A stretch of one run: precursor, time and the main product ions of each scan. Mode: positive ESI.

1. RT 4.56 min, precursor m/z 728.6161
113.133:3 149.023:30 167.033:9 261.148:5 279.160:11 391.284:100 728.619:2

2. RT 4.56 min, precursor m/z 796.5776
184.073:68 613.482:18 737.474:25 778.534:100

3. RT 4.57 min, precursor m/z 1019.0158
343.251:1 343.348:4 344.350:100 680.684:1 681.685:81 1019.014:10

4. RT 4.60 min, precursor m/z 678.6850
150.136:1 184.074:1 303.305:2 304.306:4 305.311:4 321.317:4 322.319:10 323.321:9 324.321:3 338.341:33 339.344:95 340.349:84 341.095:13 341.352:38 367.338:1 618.200:1 661.454:1 678.682:100

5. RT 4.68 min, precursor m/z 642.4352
119.088:16 239.238:8 369.233:5 369.352:27 385.296:21 453.119:6 487.343:14 505.352:38 509.187:8 512.194:12 513.195:11 568.258:4 569.254:11 621.311:6 624.319:7 625.322:100 625.409:96 642.440:80

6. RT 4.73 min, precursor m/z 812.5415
184.074:15 383.330:1 397.212:1 621.311:1 661.499:1 759.583:1 777.558:1 794.569:37 809.967:1 812.547:100

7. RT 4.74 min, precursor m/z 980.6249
360.312:2 621.307:25 622.295:1 622.323:1 638.341:11 639.340:2 643.293:100 661.293:2 685.239:2 927.666:3 950.437:64 950.935:32 951.439:9 951.943:3 959.456:3 971.944:5 972.453:2 980.626:49

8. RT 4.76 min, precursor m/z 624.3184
223.051:2 224.056:2 225.059:2 272.209:2 280.117:1 281.120:2 336.181:2 337.178:2 369.352:2 454.128:2 455.127:3 456.128:4 510.188:3 511.190:9 512.193:17 567.255:4 568.255:15 624.318:100

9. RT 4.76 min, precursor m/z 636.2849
219.170:4 619.279:22 619.304:22 621.311:100

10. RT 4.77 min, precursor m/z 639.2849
223.052:6 271.206:6 272.209:7 279.114:8 280.118:17 335.177:10 336.181:12 453.122:10 454.126:12 509.184:20 510.187:28 565.247:13 566.249:40 621.310:11 622.311:100 623.359:5 623.945:7 624.139:7

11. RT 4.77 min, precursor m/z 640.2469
223.052:4 224.055:3 272.209:3 279.114:4 280.117:5 281.121:3 335.176:4 336.180:6 337.183:5 454.125:7 455.129:8 509.185:4 510.188:21 511.190:30 566.250:12 567.253:32 622.311:12 623.314:100

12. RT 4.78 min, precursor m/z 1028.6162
335.180:1 391.284:2 509.184:4 565.248:7 621.309:100 638.336:35 1028.613:11

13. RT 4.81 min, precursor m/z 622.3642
215.143:5 223.052:18 224.055:10 271.206:9 272.209:11 279.114:15 280.118:13 335.177:13 336.180:17 398.063:5 433.153:6 434.157:7 453.122:17 454.126:28 509.185:37 510.188:100 565.246:13 566.251:77

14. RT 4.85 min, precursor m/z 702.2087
223.063:12 266.999:8 281.052:17 297.082:8 299.059:4 315.095:4 341.017:20 355.069:54 359.027:6 369.234:4 371.102:55 429.090:38 445.118:44 519.141:5 643.290:8 644.293:37 667.179:13 702.212:100

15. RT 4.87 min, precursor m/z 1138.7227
509.186:3 565.248:5 621.311:100 638.338:56 1121.702:1 1138.724:20

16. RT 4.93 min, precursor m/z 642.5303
105.070:12 129.054:1 227.127:2 313.276:2 351.254:2 385.295:6 411.349:1 483.371:1 491.407:1 505.353:8 507.401:1 519.334:3 589.482:7 607.404:1 607.491:2 625.321:8 625.409:100 642.528:5

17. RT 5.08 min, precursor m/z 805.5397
184.073:12 185.076:4 186.079:2 746.483:1 770.510:4 785.591:4 786.594:3 787.593:100 788.521:5

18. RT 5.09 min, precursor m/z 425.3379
57.071:6 133.089:3 149.022:4 163.075:3 184.074:4 205.157:3 219.111:4 233.155:4 249.145:3 255.136:4 257.115:22 313.180:64 367.265:3 369.242:75 397.320:3 408.335:4 416.265:3 425.332:100

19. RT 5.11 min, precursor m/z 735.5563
135.118:2 184.076:3 189.159:2 259.233:2 367.210:5 367.332:2 369.349:28 370.353:3 381.307:2 383.334:13 384.336:2 617.162:2 617.187:2 677.537:2 679.320:8 717.540:9 718.542:4 735.553:100

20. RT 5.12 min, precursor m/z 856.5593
184.073:43 673.522:34 673.553:15 756.524:6 780.547:23 796.526:8 797.501:13 797.531:26 798.535:9 798.571:22 806.538:6 806.566:64 806.594:14 820.607:11 824.572:100 838.556:28 838.596:25 838.638:19

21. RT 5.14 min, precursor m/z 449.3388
59.063:100 59.090:2 135.019:3 149.131:2 165.025:3 193.120:2 337.031:7 350.342:9 393.082:17 440.238:5 449.336:100

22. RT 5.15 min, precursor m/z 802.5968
184.073:19 782.061:1 784.581:100 802.590:35

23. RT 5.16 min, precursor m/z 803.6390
184.073:18 185.076:4 784.583:2 785.585:100

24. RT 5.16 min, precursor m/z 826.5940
184.073:17 643.518:1 767.506:3 808.583:100 826.591:64

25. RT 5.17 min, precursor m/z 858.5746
59.063:1 184.072:8 369.343:1 675.548:1 782.569:1 798.536:1 798.565:1 799.530:1 800.578:14 826.586:3 832.590:1 840.511:1 840.563:12 858.570:100

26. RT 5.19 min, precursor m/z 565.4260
117.063:1 181.058:2 367.333:1 383.331:100 397.334:4 407.332:2 453.121:2 509.185:4 565.426:21

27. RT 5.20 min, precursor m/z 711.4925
59.062:6 147.110:2 325.089:4 347.127:5 367.337:5 370.349:8 383.337:9 581.237:9 614.500:2 637.295:15 637.329:10 655.307:50 673.480:2 676.520:5 694.489:10 711.486:100

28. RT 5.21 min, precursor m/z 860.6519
184.073:16 369.357:3 600.509:7 731.411:1 782.547:1 784.586:81 801.496:2 801.531:3 802.594:100 807.582:1 825.597:2 828.602:3 842.569:5 842.592:5 842.642:3 860.641:47

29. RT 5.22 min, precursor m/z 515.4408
59.063:35 113.095:2 171.153:5 369.337:4 432.360:4 455.351:83 483.339:8 497.391:4 498.413:17 515.440:100

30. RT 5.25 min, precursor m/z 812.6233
184.073:24 794.569:100

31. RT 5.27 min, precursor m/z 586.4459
114.056:3 147.113:4 159.116:5 161.129:5 195.037:7 199.153:3 201.162:3 245.230:5 247.233:5 255.207:7 367.334:100 369.354:12 384.338:9 385.344:35 551.403:32 569.416:6 569.458:6 586.445:48

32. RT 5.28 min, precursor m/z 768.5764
347.185:5 365.197:9 367.334:20 369.352:35 383.330:45 385.336:5 439.335:5 477.316:5 589.478:8 697.511:8 708.566:10 715.530:4 733.537:40 750.531:4 750.555:6 751.414:9 751.545:28 768.578:100

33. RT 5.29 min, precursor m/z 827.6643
184.073:18 185.076:3 808.582:1 809.585:100

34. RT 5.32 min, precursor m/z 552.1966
207.032:29 221.084:7 223.063:100 225.043:21 267.001:14 281.051:60 297.082:13 299.059:15 313.113:21 341.017:31 355.070:67 359.027:6 371.102:56 429.091:47 445.118:75 517.161:6 535.168:19 552.192:45

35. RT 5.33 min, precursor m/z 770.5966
59.063:4 219.175:17 331.188:7 349.202:13 367.212:16 367.336:100 368.340:5 369.352:94 370.355:7 371.356:5 383.332:24 384.336:11 385.339:11 680.419:4 714.379:7 717.542:48 735.555:83 753.564:35

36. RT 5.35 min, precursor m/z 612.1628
147.069:4 191.007:5 207.030:10 223.066:33 225.047:11 267.002:10 281.051:76 297.081:56 299.064:30 355.070:100 367.335:16 371.100:7 373.080:12 385.337:3 489.057:12 505.103:5 595.136:24 612.169:88

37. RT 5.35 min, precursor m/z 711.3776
59.064:1 88.113:1 285.123:2 329.122:2 347.128:2 371.201:2 375.084:2 385.176:4 393.085:2 401.134:2 403.186:4 431.138:9 449.149:8 581.237:4 599.243:4 637.302:28 655.317:100 711.384:16

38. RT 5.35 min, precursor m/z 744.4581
163.112:10 179.107:3 184.074:8 203.137:6 219.175:100 307.118:4 352.348:9 353.364:6 367.337:16 369.345:9 540.463:5 576.275:11 632.332:36 653.295:4 684.506:8 688.397:35 709.538:18 726.555:7

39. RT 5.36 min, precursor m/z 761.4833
163.116:3 179.108:3 184.073:5 219.174:83 369.347:2 370.354:2 464.144:2 520.217:2 526.278:1 632.332:28 688.393:37 703.566:3 708.505:1 726.488:1 743.540:4 744.457:30 744.544:2 761.487:100

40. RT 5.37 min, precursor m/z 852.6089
184.073:21 185.078:1 575.508:1 764.420:1 821.490:1 834.595:100 852.607:86

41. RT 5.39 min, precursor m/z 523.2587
107.049:7 115.053:2 117.071:1 121.066:1 131.049:2 131.087:5 133.064:1 144.057:3 145.061:1 147.083:1 159.021:10 159.081:39 215.082:10 253.124:5 422.291:2 464.342:2 521.691:1 523.260:100

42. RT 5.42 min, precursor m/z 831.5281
163.111:1 184.073:3 185.076:1 219.174:7 350.171:3 378.166:1 540.270:1 568.337:6 646.316:1 648.535:1 702.377:3 758.428:1 772.531:1 786.503:48 796.550:1 811.591:1 813.608:16 831.528:100

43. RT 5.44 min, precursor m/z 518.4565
88.113:44 121.107:1 149.133:1 159.117:2 167.068:2 201.166:1 213.166:1 241.198:1 367.334:19 369.344:1 385.347:14 431.351:14 438.383:1 459.250:1 483.383:2 501.329:1 501.394:2 518.455:100

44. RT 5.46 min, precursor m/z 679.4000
59.062:7 340.360:10 621.357:9 679.393:100

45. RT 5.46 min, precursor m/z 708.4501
88.114:15 184.072:4 259.211:3 279.107:2 337.201:1 341.362:1 367.385:1 369.354:3 384.337:1 621.344:10 632.335:9 655.487:2 673.477:7 673.537:3 690.368:8 690.510:3 691.395:6 708.444:100

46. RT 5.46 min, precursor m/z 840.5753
184.073:10 369.360:1 431.349:4 432.356:5 433.360:4 780.521:1 780.558:2 781.517:1 782.561:1 805.599:1 822.601:25 822.660:1 823.628:1 837.850:1 837.900:1 840.575:100

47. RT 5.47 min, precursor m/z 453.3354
88.113:3 187.037:21 239.149:1 435.382:4 436.368:3 453.334:100

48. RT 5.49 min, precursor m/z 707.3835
184.073:3 269.131:2 283.135:1 297.127:1 370.359:3 383.328:2 509.187:2 603.290:1 631.306:2 631.329:9 631.353:1 639.317:7 659.369:4 689.364:5 689.401:2 690.480:2 705.098:2 707.385:100

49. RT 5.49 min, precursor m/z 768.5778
184.072:2 229.193:2 243.211:3 347.184:7 365.199:10 367.336:18 369.351:86 383.205:4 383.332:26 384.334:2 439.342:6 477.341:2 715.532:4 733.537:26 750.541:2 751.408:2 751.548:13 768.576:100

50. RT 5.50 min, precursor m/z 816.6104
184.073:16 219.171:3 234.188:1 362.166:2 363.173:2 369.352:3 429.373:1 610.287:1 757.516:2 758.565:1 781.567:2 798.599:100 799.527:4 799.571:2 799.606:1

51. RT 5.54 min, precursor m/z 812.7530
184.074:31 185.078:1 366.372:2 369.351:6 370.356:1 383.338:1 391.206:1 429.373:9 447.338:1 467.373:1 605.476:2 717.508:2 754.540:13 759.554:2 759.601:1 777.571:4 780.546:7 794.596:100

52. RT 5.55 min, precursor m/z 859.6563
184.073:8 413.265:25 469.329:3 469.361:4 800.525:1 841.568:4 841.641:1 842.564:1 859.657:100

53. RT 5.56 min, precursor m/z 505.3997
55.060:1 59.064:59 95.083:1 117.037:7 149.094:2 318.949:3 368.333:6 386.263:6 386.359:1 470.371:56 505.402:100

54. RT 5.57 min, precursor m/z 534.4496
88.113:100 113.062:4 165.081:6 267.155:2 335.186:4 363.175:14 367.345:9 475.293:5 475.316:3 517.387:22 517.424:14 534.443:100

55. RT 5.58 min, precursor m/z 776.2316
223.066:5 267.001:2 281.051:11 297.083:5 299.064:3 341.017:8 355.071:35 359.030:3 371.099:38 389.110:3 429.091:16 445.120:18 503.106:12 519.138:5 593.453:3 717.448:5 741.193:13 776.231:100

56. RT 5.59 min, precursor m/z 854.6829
113.133:1 149.023:9 167.036:3 184.073:16 261.147:2 279.158:4 369.356:2 391.284:53 408.314:3 429.371:15 447.349:13 447.392:1 577.518:5 605.481:2 794.540:3 836.611:100 837.529:1 837.607:2

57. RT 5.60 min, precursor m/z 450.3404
59.064:27 59.078:4 60.066:4 60.080:4 125.063:9 149.026:1 155.070:2 265.215:3 355.908:5 391.359:100 415.271:8 433.340:5 433.365:14 433.385:5 450.344:79

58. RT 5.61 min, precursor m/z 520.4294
89.059:5 102.135:9 184.073:55 203.165:4 203.176:12 368.346:28 369.334:22 369.359:100 485.403:29 485.413:13 503.323:19

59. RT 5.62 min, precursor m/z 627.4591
95.089:5 121.106:3 149.127:4 244.211:6 262.224:4 313.270:14 314.279:6 317.174:4 368.346:12 369.350:49 370.249:2 371.258:7 383.339:9 574.489:76 592.499:98 609.479:3 609.504:3 627.463:100

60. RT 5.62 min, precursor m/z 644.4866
135.114:2 147.117:2 149.129:3 161.137:3 215.173:2 217.193:2 259.110:2 287.279:4 367.339:3 369.351:100 370.347:2 370.360:5 371.356:3 495.424:2 569.697:3 585.377:3 627.462:13 627.488:4

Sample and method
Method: reversed phase LC-QTOF
Run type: pooled QC
Project: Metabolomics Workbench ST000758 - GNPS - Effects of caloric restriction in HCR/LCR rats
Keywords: Metabolomics Workbench, ST000758, MS analysis
